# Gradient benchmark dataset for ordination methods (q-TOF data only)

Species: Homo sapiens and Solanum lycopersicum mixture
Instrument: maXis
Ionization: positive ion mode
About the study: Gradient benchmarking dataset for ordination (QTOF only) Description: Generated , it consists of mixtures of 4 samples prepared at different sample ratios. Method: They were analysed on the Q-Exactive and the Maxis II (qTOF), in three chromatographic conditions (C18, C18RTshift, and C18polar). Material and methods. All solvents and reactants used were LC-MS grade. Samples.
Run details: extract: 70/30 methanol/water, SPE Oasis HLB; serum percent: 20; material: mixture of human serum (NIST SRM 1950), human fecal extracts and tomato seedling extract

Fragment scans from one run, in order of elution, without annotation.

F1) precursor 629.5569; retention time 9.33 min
[
111.115 (5.69),
121.100 (10.44),
135.115 (17.21),
149.131 (12.57),
163.147 (11.89),
165.162 (5.58),
177.163 (9.38),
191.178 (8.50),
247.241 (81.25),
248.246 (13.68),
265.252 (90.97),
266.255 (20.83),
297.277 (100.00),
298.281 (20.52)
]

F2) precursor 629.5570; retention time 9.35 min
[
121.100 (8.85),
135.115 (21.52),
149.131 (21.24),
153.126 (9.48),
163.146 (12.30),
177.162 (12.43),
191.178 (12.65),
195.174 (7.63),
247.241 (88.43),
248.244 (14.86),
265.252 (99.22),
266.255 (15.20),
297.278 (100.00),
298.281 (23.12)
]

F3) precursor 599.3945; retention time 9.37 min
[
187.026 (18.15),
269.031 (17.49),
283.046 (20.91),
303.267 (48.46),
321.278 (100.00),
322.281 (26.95),
335.188 (16.25),
349.203 (16.54),
374.202 (17.03),
375.199 (32.54),
395.210 (18.95),
437.219 (56.20),
438.225 (25.10),
439.215 (25.46)
]

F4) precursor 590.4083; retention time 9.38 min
[
189.119 (16.24),
210.127 (82.42),
219.017 (14.98),
219.132 (40.58),
321.280 (27.37),
335.224 (12.59),
359.225 (100.00),
360.230 (27.22),
377.237 (87.21),
378.239 (21.17),
400.275 (26.00),
400.775 (18.35),
401.236 (44.97),
419.245 (25.27)
]

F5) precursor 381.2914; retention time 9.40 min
[
91.053 (38.23),
93.068 (46.12),
95.083 (69.34),
105.069 (49.51),
107.083 (50.88),
109.099 (49.78),
119.085 (43.19),
121.099 (100.00),
131.085 (44.24),
133.100 (43.65),
135.115 (33.03),
145.099 (62.35),
285.257 (42.14),
303.266 (34.08)
]

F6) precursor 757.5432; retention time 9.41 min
[
125.019 (2.19),
184.073 (11.76),
375.285 (1.26),
377.264 (25.12),
378.268 (6.54),
403.281 (100.00),
404.284 (24.96),
405.287 (5.76),
437.223 (1.06)
]

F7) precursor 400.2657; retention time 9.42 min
[
95.085 (27.27),
98.973 (53.66),
115.963 (20.76),
116.984 (18.64),
133.095 (19.59),
145.101 (26.64),
210.124 (24.82),
269.937 (21.30),
321.277 (27.81),
335.230 (20.02),
359.224 (100.00),
360.219 (22.16),
377.238 (53.37),
378.244 (16.72)
]

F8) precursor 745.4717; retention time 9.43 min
[
121.101 (20.76),
133.100 (13.92),
145.099 (15.25),
147.115 (16.93),
161.130 (11.85),
171.115 (17.76),
175.147 (12.51),
241.194 (20.41),
259.206 (60.11),
307.227 (100.00),
308.230 (15.33),
333.241 (28.71),
583.436 (58.40),
584.439 (24.21)
]

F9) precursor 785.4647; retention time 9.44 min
[
184.073 (3.14),
403.282 (100.00),
404.286 (24.52),
405.287 (4.41),
491.264 (2.72)
]

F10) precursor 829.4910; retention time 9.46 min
[
184.069 (15.01),
209.082 (10.25),
245.029 (10.99),
333.196 (50.00),
377.265 (17.75),
401.216 (10.25),
403.285 (11.94),
437.210 (22.30),
449.222 (11.94),
519.219 (10.36),
519.296 (100.00),
520.295 (16.38),
551.279 (59.29),
552.282 (10.99)
]

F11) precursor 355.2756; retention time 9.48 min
[
95.047 (49.05),
95.083 (2.83),
105.067 (3.70),
109.061 (4.47),
113.058 (100.00),
114.058 (5.67),
119.084 (2.80),
133.103 (2.99),
149.131 (2.19),
277.206 (2.62),
277.253 (35.08),
278.256 (11.99),
295.261 (19.74),
296.263 (5.83)
]

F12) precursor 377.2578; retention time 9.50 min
[
95.046 (16.93),
96.049 (3.77),
97.102 (3.97),
99.979 (4.02),
113.058 (100.00),
125.020 (17.22),
147.113 (4.69),
149.140 (6.53),
201.009 (4.26),
201.044 (4.02),
210.226 (3.97),
295.266 (42.08),
333.205 (5.90),
351.229 (12.63)
]

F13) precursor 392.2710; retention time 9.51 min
[
95.084 (4.40),
108.044 (17.36),
109.098 (5.04),
110.061 (7.34),
136.038 (100.00),
137.043 (6.95),
154.048 (11.66),
164.032 (4.65),
234.111 (5.08),
248.133 (3.59),
290.176 (3.43),
348.284 (2.90),
374.268 (18.64),
375.272 (3.67)
]

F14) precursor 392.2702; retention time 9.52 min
[
95.084 (2.26),
108.042 (17.14),
109.097 (2.34),
110.058 (9.30),
136.038 (100.00),
137.041 (7.26),
138.052 (3.22),
154.049 (11.68),
206.081 (2.26),
234.109 (3.57),
239.239 (3.77),
348.288 (4.49),
374.270 (16.20),
375.270 (2.31)
]

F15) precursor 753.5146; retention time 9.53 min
[
125.019 (4.04),
184.072 (1.61),
277.258 (1.68),
295.261 (2.02),
377.193 (3.03),
377.266 (100.00),
378.270 (25.63),
379.269 (2.87),
396.285 (1.46),
397.184 (1.75),
399.250 (60.25),
400.252 (14.89),
401.259 (2.33),
403.281 (8.76)
]

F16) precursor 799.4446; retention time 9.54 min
[
184.074 (28.79),
277.256 (34.56),
313.175 (18.88),
331.188 (26.23),
377.268 (39.34),
378.270 (20.00),
411.218 (21.44),
445.293 (41.76),
491.255 (100.00),
549.259 (21.60),
625.446 (22.56),
701.382 (51.84),
781.428 (40.64),
782.448 (24.80)
]

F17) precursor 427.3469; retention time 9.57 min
[
109.099 (27.34),
119.085 (31.62),
133.098 (27.95),
135.115 (31.62),
145.099 (45.12),
147.118 (45.12),
161.131 (63.04),
163.149 (50.05),
175.146 (41.11),
177.162 (41.94),
187.147 (27.54),
189.163 (100.00),
201.162 (97.17),
215.178 (72.71)
]

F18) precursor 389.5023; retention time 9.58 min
[
79.054 (5.27),
108.044 (18.68),
109.098 (5.65),
110.061 (6.54),
136.038 (100.00),
149.022 (7.47),
149.097 (9.94),
154.054 (5.71),
164.039 (8.84),
221.227 (7.14),
248.128 (5.93),
337.206 (4.39),
348.289 (14.50),
374.269 (17.69)
]

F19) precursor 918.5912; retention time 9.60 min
[
199.148 (4.86),
236.092 (3.91),
319.245 (5.22),
337.253 (28.44),
338.255 (7.34),
357.279 (4.07),
490.294 (100.00),
491.295 (33.76),
492.298 (5.41),
508.305 (8.32),
526.310 (8.75),
864.568 (4.82),
865.581 (5.46),
882.568 (4.93)
]

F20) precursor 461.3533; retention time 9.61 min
[
137.092 (7.00),
149.095 (71.73),
150.096 (5.70),
163.111 (8.62),
165.090 (100.00),
175.110 (6.47),
177.091 (19.10),
191.104 (14.03),
199.109 (6.95),
203.105 (12.23),
205.121 (27.61),
219.133 (4.88),
233.151 (5.44),
427.353 (12.04)
]

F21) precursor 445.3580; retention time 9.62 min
[
137.096 (5.63),
149.095 (53.17),
151.074 (7.70),
163.111 (12.38),
165.090 (100.00),
166.093 (11.38),
175.112 (7.95),
177.088 (12.40),
189.090 (11.91),
191.105 (29.54),
203.106 (15.77),
205.121 (17.44),
231.134 (7.97),
427.356 (5.75)
]

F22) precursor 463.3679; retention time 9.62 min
[
149.095 (17.76),
163.111 (8.20),
165.090 (100.00),
166.094 (11.04),
175.111 (5.88),
177.090 (16.67),
187.109 (4.96),
189.126 (4.81),
191.105 (15.62),
203.106 (12.93),
205.122 (28.34),
219.137 (7.97),
231.136 (6.90),
427.356 (11.88)
]

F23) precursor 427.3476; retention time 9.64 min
[
137.095 (7.18),
149.095 (12.88),
163.110 (8.94),
165.090 (100.00),
166.094 (12.06),
175.110 (5.88),
177.090 (18.09),
189.090 (5.37),
189.126 (4.61),
191.106 (17.30),
203.106 (12.50),
205.122 (21.50),
217.123 (4.00),
219.137 (6.98)
]

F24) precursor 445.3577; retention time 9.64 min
[
137.095 (5.75),
149.095 (22.56),
163.110 (10.22),
165.090 (100.00),
166.093 (9.75),
175.110 (8.98),
177.090 (16.83),
189.090 (5.48),
191.105 (19.86),
203.105 (16.32),
203.142 (6.39),
205.121 (30.59),
219.136 (7.44),
231.138 (9.01)
]

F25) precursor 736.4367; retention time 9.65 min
[
162.020 (16.17),
165.090 (62.01),
166.096 (6.52),
179.047 (63.38),
180.049 (8.09),
181.043 (5.33),
184.073 (6.51),
233.059 (24.93),
245.061 (8.81),
291.066 (5.63),
308.090 (100.00),
309.092 (9.52),
428.365 (4.43),
467.367 (4.51)
]

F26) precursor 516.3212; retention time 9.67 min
[
104.047 (3.56),
105.065 (4.16),
123.041 (3.68),
132.043 (12.42),
134.059 (38.77),
135.065 (3.24),
160.038 (71.88),
161.036 (5.70),
178.049 (100.00),
179.052 (8.44),
196.061 (16.19),
233.190 (3.30),
238.072 (44.75),
239.074 (5.29)
]

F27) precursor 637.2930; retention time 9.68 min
[
147.115 (10.24),
189.161 (4.12),
239.044 (8.95),
337.023 (61.47),
393.085 (49.15),
394.084 (5.63),
469.119 (11.22),
525.180 (48.27),
526.183 (14.79),
552.271 (12.67),
553.276 (4.36),
581.243 (100.00),
582.245 (39.79),
583.251 (4.34)
]

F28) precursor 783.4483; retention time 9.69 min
[
184.072 (100.00),
243.085 (8.56),
315.193 (22.27),
355.264 (36.86),
356.265 (8.16),
403.280 (13.47),
404.282 (11.65),
491.262 (44.82),
492.260 (11.25),
507.258 (25.66),
508.262 (7.84),
519.289 (18.03),
533.270 (18.26),
780.571 (8.04)
]

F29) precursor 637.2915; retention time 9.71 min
[
147.116 (11.29),
239.045 (7.36),
295.109 (4.06),
337.023 (56.05),
338.029 (5.12),
393.086 (52.00),
394.089 (7.86),
469.119 (9.47),
525.179 (51.03),
526.185 (11.74),
552.272 (5.36),
581.243 (100.00),
582.245 (35.47),
583.247 (6.54)
]

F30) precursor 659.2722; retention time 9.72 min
[
123.042 (78.57),
147.112 (54.38),
279.160 (53.04),
335.251 (100.00),
343.175 (58.41),
345.167 (81.25),
345.206 (51.70),
348.220 (61.77),
371.163 (55.05),
553.271 (57.74),
613.304 (57.74)
]

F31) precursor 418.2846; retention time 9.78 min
[
108.041 (10.79),
136.037 (100.00),
152.033 (38.09),
153.034 (12.87),
154.049 (17.29),
180.027 (15.14),
204.063 (12.23),
218.082 (19.54),
232.092 (11.80),
236.091 (12.66),
246.111 (17.64),
250.107 (15.71),
264.125 (16.03),
400.284 (18.47)
]

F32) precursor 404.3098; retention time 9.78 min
[
103.054 (11.01),
119.948 (4.27),
120.079 (100.00),
149.055 (6.14),
166.089 (8.00),
204.978 (5.10),
238.978 (4.38)
]

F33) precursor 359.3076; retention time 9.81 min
[
81.069 (11.73),
93.067 (5.04),
95.084 (100.00),
96.084 (13.54),
97.101 (6.85),
107.084 (6.10),
109.098 (53.47),
110.104 (4.83),
123.115 (19.06),
137.131 (9.34),
184.077 (4.35),
193.194 (4.94),
268.301 (4.14),
281.281 (8.12)
]

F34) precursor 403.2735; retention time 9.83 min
[
82.067 (34.38),
113.060 (100.00),
115.959 (36.10),
116.970 (44.08),
117.957 (56.58),
119.952 (40.62),
120.067 (47.57),
123.044 (31.25),
125.018 (36.10),
135.970 (44.08),
148.962 (39.24),
184.072 (59.01),
228.905 (30.89),
247.931 (35.07)
]

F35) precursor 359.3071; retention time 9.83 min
[
81.067 (9.33),
83.084 (7.60),
95.084 (100.00),
96.088 (9.68),
97.100 (12.39),
98.097 (3.94),
109.098 (54.05),
110.104 (8.48),
111.115 (6.90),
123.116 (5.32),
137.131 (10.31),
221.227 (4.36),
263.273 (6.87),
281.288 (7.25)
]

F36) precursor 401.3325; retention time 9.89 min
[
109.063 (5.51),
121.063 (2.16),
135.078 (1.36),
137.058 (100.00),
138.062 (8.04),
149.095 (3.44),
151.074 (3.65),
163.074 (13.64),
164.078 (1.70),
177.090 (32.42),
178.094 (4.13),
191.105 (13.23),
192.109 (1.36),
205.121 (1.06)
]

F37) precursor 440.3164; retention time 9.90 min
[
119.083 (4.08),
122.060 (4.14),
158.033 (100.00),
159.039 (12.38),
159.117 (4.18),
160.046 (9.75),
175.004 (3.62),
176.043 (5.49),
190.996 (4.46),
199.073 (19.14),
303.266 (4.21),
304.272 (3.68),
305.281 (62.73),
306.285 (15.80)
]

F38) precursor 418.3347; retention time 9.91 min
[
136.050 (33.62),
137.058 (88.82),
138.065 (36.18),
150.066 (15.81),
161.059 (5.92),
163.076 (8.97),
175.073 (9.97),
177.090 (100.00),
178.094 (15.36),
189.091 (5.66),
191.107 (11.58),
192.113 (4.69),
400.333 (69.53),
401.338 (20.47)
]

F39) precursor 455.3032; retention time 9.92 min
[
85.027 (3.70),
165.093 (1.46),
173.020 (100.00),
174.024 (8.39),
175.037 (2.90),
175.072 (1.40),
191.033 (1.68),
198.009 (1.70),
214.045 (2.71),
251.087 (1.57),
305.283 (4.82),
325.165 (1.52),
437.303 (2.10),
438.310 (2.00)
]

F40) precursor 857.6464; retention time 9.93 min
[
177.086 (1.43),
184.077 (2.41),
305.277 (1.97),
440.326 (100.00),
441.332 (97.22),
442.336 (18.55),
443.340 (2.11),
483.378 (1.34),
485.366 (4.53),
486.356 (2.05),
562.405 (1.97),
574.370 (1.40),
598.419 (4.69),
599.414 (1.64)
]

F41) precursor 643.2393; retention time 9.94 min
[
119.085 (73.55),
137.101 (52.42),
189.129 (38.97),
191.978 (38.46),
209.081 (62.99),
221.158 (44.25),
271.090 (39.91),
343.260 (37.99),
348.314 (37.99),
405.212 (39.91),
580.429 (42.33),
640.425 (65.41),
641.354 (39.44),
641.404 (100.00)
]

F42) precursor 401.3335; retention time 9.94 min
[
109.063 (4.92),
121.065 (4.65),
135.081 (1.66),
136.050 (1.60),
137.058 (100.00),
138.063 (6.52),
149.095 (2.55),
151.075 (4.95),
163.074 (11.93),
177.089 (25.98),
178.093 (3.52),
191.107 (9.42),
192.111 (1.95),
205.124 (1.58)
]

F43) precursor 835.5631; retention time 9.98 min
[
136.039 (12.05),
154.049 (11.04),
184.074 (8.58),
247.243 (2.57),
264.122 (5.93),
265.248 (5.40),
306.168 (3.38),
348.225 (3.79),
376.241 (2.73),
400.284 (5.68),
401.289 (3.01),
418.295 (100.00),
419.296 (36.60),
420.296 (3.40)
]

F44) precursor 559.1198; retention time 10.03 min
[
223.065 (20.95),
225.048 (100.00),
226.042 (63.02),
227.045 (53.85),
228.042 (19.15),
266.996 (17.52),
285.007 (24.55),
287.007 (40.43),
299.056 (22.27),
300.058 (25.05),
301.062 (42.55),
355.073 (18.17),
357.067 (63.02),
358.065 (29.96)
]

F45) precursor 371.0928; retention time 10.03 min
[
167.055 (11.02),
169.035 (12.60),
266.997 (37.45),
268.951 (8.95),
268.980 (40.92),
269.981 (8.91),
281.050 (10.67),
283.026 (14.66),
285.010 (100.00),
286.012 (29.88),
287.009 (10.71),
299.060 (49.22),
300.060 (12.42),
303.020 (20.02)
]

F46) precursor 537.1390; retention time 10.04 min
[
223.062 (56.79),
224.064 (16.46),
225.042 (59.13),
266.997 (19.40),
285.010 (100.00),
286.012 (24.99),
287.008 (23.02),
299.062 (70.95),
300.060 (21.81),
303.019 (19.51),
355.069 (99.71),
356.072 (25.95),
357.069 (18.66),
535.268 (35.25)
]

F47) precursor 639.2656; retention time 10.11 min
[
465.228 (17.43),
466.230 (4.87),
480.247 (20.86),
481.261 (4.73),
503.224 (4.01),
504.233 (4.79),
521.254 (8.96),
565.245 (100.00),
566.245 (35.08),
567.250 (11.73),
579.264 (6.28),
580.268 (24.23),
581.261 (7.98),
607.254 (9.97)
]

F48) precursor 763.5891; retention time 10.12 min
[
149.096 (3.33),
184.072 (15.21),
201.164 (5.54),
335.260 (6.15),
355.268 (5.72),
357.284 (6.42),
379.282 (100.00),
380.282 (27.44),
403.287 (3.60),
404.288 (4.88),
407.310 (56.30),
408.310 (15.66),
581.415 (3.33),
582.435 (3.21)
]

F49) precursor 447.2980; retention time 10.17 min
[
95.084 (10.26),
105.072 (6.55),
121.094 (6.39),
123.039 (8.37),
123.075 (6.31),
133.101 (12.39),
149.096 (100.00),
150.095 (8.76),
159.118 (8.61),
165.091 (39.22),
189.125 (8.52),
230.162 (6.23),
387.290 (29.68),
444.280 (8.21)
]

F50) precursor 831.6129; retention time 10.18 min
[
184.074 (3.94),
313.274 (4.40),
387.290 (5.77),
407.313 (17.30),
408.320 (3.28),
447.307 (100.00),
448.309 (31.13),
449.317 (4.30),
519.295 (4.36),
571.467 (5.23),
827.495 (3.50),
828.495 (27.20),
829.500 (12.88),
831.612 (2.93)
]

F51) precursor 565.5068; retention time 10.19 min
[
95.085 (12.61),
109.100 (14.38),
121.100 (23.34),
125.093 (13.28),
135.116 (36.21),
139.110 (12.73),
149.131 (27.81),
153.126 (13.40),
163.147 (18.47),
177.164 (17.76),
191.179 (16.59),
247.243 (55.03),
265.251 (100.00),
266.256 (21.90)
]

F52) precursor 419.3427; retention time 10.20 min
[
109.064 (5.88),
136.048 (11.22),
137.058 (100.00),
138.064 (15.52),
149.096 (3.64),
150.067 (6.20),
163.076 (17.26),
177.090 (80.22),
178.094 (9.92),
191.106 (24.16),
255.210 (5.92),
273.218 (4.78),
400.329 (5.49),
401.332 (4.12)
]

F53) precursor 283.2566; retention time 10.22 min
[
81.067 (26.32),
91.053 (30.22),
93.067 (79.98),
95.084 (89.60),
97.063 (61.13),
97.098 (35.55),
107.082 (86.52),
109.101 (71.97),
121.099 (83.25),
125.094 (27.61),
135.115 (100.00),
139.110 (26.73),
149.130 (49.80),
163.146 (24.04)
]

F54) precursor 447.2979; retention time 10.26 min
[
95.083 (9.71),
133.098 (18.00),
137.056 (15.44),
149.094 (19.20),
150.098 (11.97),
165.091 (35.08),
177.092 (11.52),
190.093 (8.28),
203.107 (11.52),
216.118 (8.66),
339.211 (8.66),
383.181 (8.58),
387.283 (100.00),
388.290 (17.16)
]

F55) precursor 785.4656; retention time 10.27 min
[
184.072 (100.00),
185.072 (4.23),
317.209 (5.57),
381.301 (4.20),
401.302 (4.74),
405.297 (17.97),
447.307 (5.63),
491.261 (45.04),
492.264 (15.92),
493.267 (5.45),
505.235 (6.84),
535.289 (21.01),
536.285 (9.01),
783.480 (13.53)
]

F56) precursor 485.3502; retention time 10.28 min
[
121.100 (9.36),
139.075 (10.68),
153.094 (9.60),
171.027 (12.96),
195.058 (9.84),
203.069 (9.24),
209.077 (15.48),
255.226 (10.92),
267.119 (9.60),
467.359 (9.84),
482.363 (18.48),
483.345 (100.00)
]

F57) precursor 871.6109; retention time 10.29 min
[
86.093 (3.29),
125.129 (2.63),
184.074 (2.76),
265.179 (3.92),
305.275 (3.16),
447.306 (100.00),
448.307 (32.28),
449.301 (4.45),
485.298 (4.79),
485.361 (34.89),
486.310 (3.88),
486.358 (24.82),
487.304 (3.38),
487.369 (9.30)
]

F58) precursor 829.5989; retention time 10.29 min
[
149.132 (2.06),
184.070 (2.55),
360.324 (2.15),
387.289 (2.46),
405.292 (6.50),
406.299 (2.74),
406.329 (3.14),
447.307 (100.00),
448.312 (19.96),
449.312 (4.14),
485.351 (2.10),
521.292 (3.85),
826.495 (2.22),
827.484 (6.62)
]

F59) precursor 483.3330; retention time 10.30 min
[
107.086 (21.61),
109.094 (21.15),
176.856 (16.64),
179.068 (12.59),
217.200 (18.35),
247.108 (14.15),
265.113 (12.29),
283.261 (14.31),
298.926 (13.69),
339.220 (22.55),
425.833 (13.99),
481.247 (13.99),
481.314 (13.53),
481.361 (100.00)
]

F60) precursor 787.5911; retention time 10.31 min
[
183.057 (1.92),
184.072 (42.58),
185.077 (4.08),
403.280 (4.68),
405.297 (100.00),
406.300 (23.18),
407.315 (5.90),
408.321 (2.67),
491.256 (7.26),
492.263 (2.15),
535.292 (1.72),
785.170 (2.00),
785.389 (1.96),
785.479 (26.29)
]
